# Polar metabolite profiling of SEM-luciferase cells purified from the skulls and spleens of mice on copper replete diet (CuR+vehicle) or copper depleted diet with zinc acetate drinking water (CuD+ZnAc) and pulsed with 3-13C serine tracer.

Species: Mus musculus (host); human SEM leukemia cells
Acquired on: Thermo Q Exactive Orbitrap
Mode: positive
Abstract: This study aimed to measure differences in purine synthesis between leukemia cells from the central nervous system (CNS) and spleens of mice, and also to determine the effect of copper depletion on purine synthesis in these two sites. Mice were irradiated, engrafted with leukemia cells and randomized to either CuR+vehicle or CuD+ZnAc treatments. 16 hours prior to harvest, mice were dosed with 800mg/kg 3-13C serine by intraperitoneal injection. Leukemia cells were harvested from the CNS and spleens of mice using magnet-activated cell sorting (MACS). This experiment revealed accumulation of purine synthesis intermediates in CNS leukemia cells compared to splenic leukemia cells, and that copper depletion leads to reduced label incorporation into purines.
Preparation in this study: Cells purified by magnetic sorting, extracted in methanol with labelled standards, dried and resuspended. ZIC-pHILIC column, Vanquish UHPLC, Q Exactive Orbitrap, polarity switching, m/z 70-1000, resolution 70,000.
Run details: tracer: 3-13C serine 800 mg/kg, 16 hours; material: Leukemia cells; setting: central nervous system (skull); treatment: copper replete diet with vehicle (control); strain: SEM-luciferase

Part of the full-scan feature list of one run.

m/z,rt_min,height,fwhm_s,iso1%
226.177,7.41,1.8e6,90,-
212.093,7.43,2.9e7,21,7
338.327,7.43,7.5e6,14,24
174.039,7.43,4.1e6,14,8
323.050,7.43,2.3e6,14,12
248.107,7.43,2.3e6,13,-
73.076,7.43,1.9e6,6,-
102.054,7.45,6.6e6,9,-
118.086,7.51,1.6e7,7,-
709.039,7.51,9.4e6,26,-
338.036,7.51,6.9e6,29,-
179.040,7.51,2.2e6,26,-
274.084,7.53,5.4e6,18,16
285.037,7.53,2.5e6,25,-
391.033,7.53,2.2e6,25,-
90.055,7.55,1.4e7,5,-
177.043,7.55,2.3e6,26,-
707.042,7.55,2.0e6,27,-
713.033,7.57,2.0e7,26,-
342.028,7.57,2.3e6,27,-
162.112,7.58,8.0e6,17,-
444.030,7.58,4.1e6,26,-
719.024,7.58,3.9e6,25,-
336.039,7.58,3.5e6,26,-
86.060,7.58,2.8e6,21,-
292.093,7.58,2.2e6,17,15
158.153,7.60,1.7e6,26,-
132.065,7.62,7.7e7,19,6
102.127,7.62,5.3e6,7,-
412.094,7.62,4.1e6,14,19
114.054,7.62,1.8e6,24,-
332.081,7.62,1.7e6,14,-
133.079,7.64,4.8e7,18,9
715.030,7.64,1.7e7,26,-
711.036,7.64,1.6e7,26,9
133.073,7.64,1.1e7,19,-
717.027,7.64,8.8e6,27,8
310.101,7.64,5.8e6,16,16
499.026,7.64,3.6e6,25,-
448.024,7.64,3.1e6,27,-
497.029,7.64,3.0e6,24,-
393.030,7.64,2.3e6,24,-
714.031,7.64,1.8e6,25,-
287.034,7.64,1.7e6,25,-
340.031,7.66,6.4e6,27,-
132.084,7.66,1.8e6,18,-
501.023,7.68,2.5e6,26,-
132.076,7.70,9.6e8,21,-
258.114,7.70,7.2e6,19,-
446.027,7.70,5.2e6,25,-
362.067,7.70,3.7e6,18,-
263.138,7.70,3.4e6,16,-
442.102,7.70,1.7e6,19,-
120.065,7.72,1.4e8,22,4
102.054,7.72,2.0e7,16,6
74.060,7.72,1.1e7,11,4
110.071,7.72,1.1e7,9,7
441.137,7.72,9.5e6,15,22
102.127,7.72,8.8e6,11,8
74.096,7.72,7.4e6,34,-
336.074,7.72,6.1e6,22,8
515.179,7.72,5.4e6,14,19
262.095,7.72,2.9e6,14,-
118.079,7.72,2.1e6,24,-
258.102,7.74,1.8e9,18,9
156.076,7.74,9.8e7,24,7
389.160,7.74,1.3e7,15,16
184.072,7.74,1.0e7,18,6
165.087,7.74,9.7e6,24,-
114.066,7.74,8.5e6,22,6
124.999,7.74,6.4e6,17,-
90.055,7.76,7.5e7,8,-
132.072,7.76,5.9e6,11,-
129.065,7.76,4.7e6,21,-
125.075,7.76,2.0e6,18,-
343.148,7.76,1.8e6,16,-
74.060,7.77,9.9e6,13,-
120.069,7.77,2.2e6,8,-
258.121,7.79,4.6e6,19,-
316.149,7.79,3.0e6,16,-
270.140,7.79,2.2e6,37,-
141.998,7.81,2.3e6,25,-
666.097,7.83,8.0e6,15,32
104.106,7.85,8.5e7,6,-
118.086,7.85,1.7e7,31,-
280.082,7.85,8.0e6,24,-
139.122,7.85,7.3e6,170,-
90.055,7.87,1.4e8,13,3
284.097,7.87,2.7e6,17,-
335.077,7.87,2.7e6,53,-
355.051,7.91,1.1e7,31,14
665.130,7.91,2.2e6,22,-
130.049,7.93,5.2e6,9,-
136.061,7.95,3.6e6,7,-
104.106,7.97,1.7e8,6,-
90.055,7.97,1.3e8,13,-
126.021,7.97,1.5e7,5,-
444.353,7.97,2.0e6,21,-
104.106,8.02,2.4e8,3,-
370.033,8.02,6.8e6,9,18
695.099,8.02,3.3e6,8,55
348.054,8.04,1.6e8,11,17
376.109,8.04,1.0e7,17,15
123.055,8.06,8.5e6,6,-
136.061,8.06,8.1e6,10,12
170.057,8.06,4.3e6,16,-
104.106,8.08,2.7e8,15,6
132.065,8.08,5.6e6,29,-
167.153,8.10,2.9e6,410,-
664.081,8.12,4.8e7,15,35
789.099,8.12,6.2e6,10,30
215.067,8.12,4.5e6,9,-
458.074,8.12,3.5e6,17,15
598.064,8.12,2.8e6,10,28
465.070,8.12,2.7e6,7,-
583.081,8.12,2.6e6,19,21
723.080,8.12,2.5e6,8,27
110.026,8.12,1.7e6,17,-
147.069,8.14,1.8e6,11,-
84.044,8.16,1.4e7,9,6
108.011,8.16,4.9e6,7,-
235.088,8.18,2.2e7,10,9
523.014,8.18,5.7e6,16,-
136.061,8.18,5.7e6,15,-
707.572,8.18,4.5e6,8,40
645.064,8.18,4.4e6,9,60
914.117,8.18,4.0e6,10,48
770.081,8.18,3.3e6,7,49
708.098,8.18,2.5e6,15,33
832.589,8.18,1.9e6,8,83
895.099,8.18,1.8e6,6,47
126.021,8.19,5.3e8,18,0
251.030,8.19,9.6e7,15,4
501.035,8.19,4.4e7,11,12
626.046,8.19,2.4e7,10,20
123.055,8.19,1.9e7,13,-
127.025,8.19,1.2e7,18,-
751.062,8.19,9.8e6,10,26
148.003,8.19,7.6e6,30,-
773.045,8.19,6.1e6,13,18
582.556,8.19,5.9e6,9,62
127.021,8.19,4.6e6,17,-
143.048,8.19,4.4e6,18,-
876.081,8.19,4.2e6,9,29
368.063,8.19,2.0e6,22,-
688.554,8.19,2.0e6,7,-
127.018,8.19,1.9e6,18,-
708.070,8.19,1.8e6,7,98
824.063,8.19,1.8e6,11,32
147.076,8.21,4.1e8,23,-
376.032,8.21,2.3e7,14,8
167.048,8.21,1.3e7,18,5
398.011,8.21,6.0e6,19,11
552.049,8.21,5.6e6,14,18
118.086,8.21,5.1e6,8,-
101.070,8.21,4.6e6,24,8
518.059,8.21,4.5e6,11,12
273.010,8.21,1.9e6,24,-
802.080,8.21,1.8e6,8,29
147.070,8.29,3.2e6,19,-
132.054,8.29,1.9e6,19,-
148.079,8.31,2.4e7,23,10
148.073,8.31,3.4e6,23,-
194.065,8.31,2.5e6,21,-
130.044,8.31,2.1e6,16,-
261.137,8.31,1.7e6,13,-
120.065,8.33,1.8e7,10,-
105.110,8.33,1.1e7,23,-
473.090,8.38,1.6e7,13,20
118.086,8.38,4.5e6,7,-
216.060,8.40,6.4e6,13,6
217.079,8.42,2.3e6,10,14
333.072,8.44,1.6e8,56,14
177.038,8.44,9.3e6,25,-
141.018,8.44,1.9e6,25,-
128.017,8.46,9.5e6,9,-
116.034,8.46,3.5e6,6,7
144.982,8.46,2.4e6,25,-
133.060,8.48,5.6e7,9,5
88.039,8.48,1.7e6,10,-
102.127,8.50,5.2e6,11,9
134.044,8.50,4.2e6,8,-
87.055,8.50,3.8e6,10,-
104.070,8.50,2.4e6,16,-
537.007,8.50,2.3e6,34,26
361.040,8.50,2.1e6,21,-
290.077,8.52,2.1e6,8,-
293.088,8.54,8.6e7,7,12
326.094,8.54,3.7e6,8,14
160.060,8.54,2.6e6,9,-
148.052,8.56,4.5e6,14,-
252.102,8.56,2.7e6,10,16
507.044,8.58,1.6e7,8,19
491.069,8.58,3.4e6,11,33
346.004,8.58,3.4e6,14,-
273.067,8.58,2.3e6,7,-
315.068,8.59,2.1e7,10,10
456.033,8.59,7.6e6,9,15
149.057,8.59,6.2e6,14,-
76.039,8.59,5.5e6,6,-
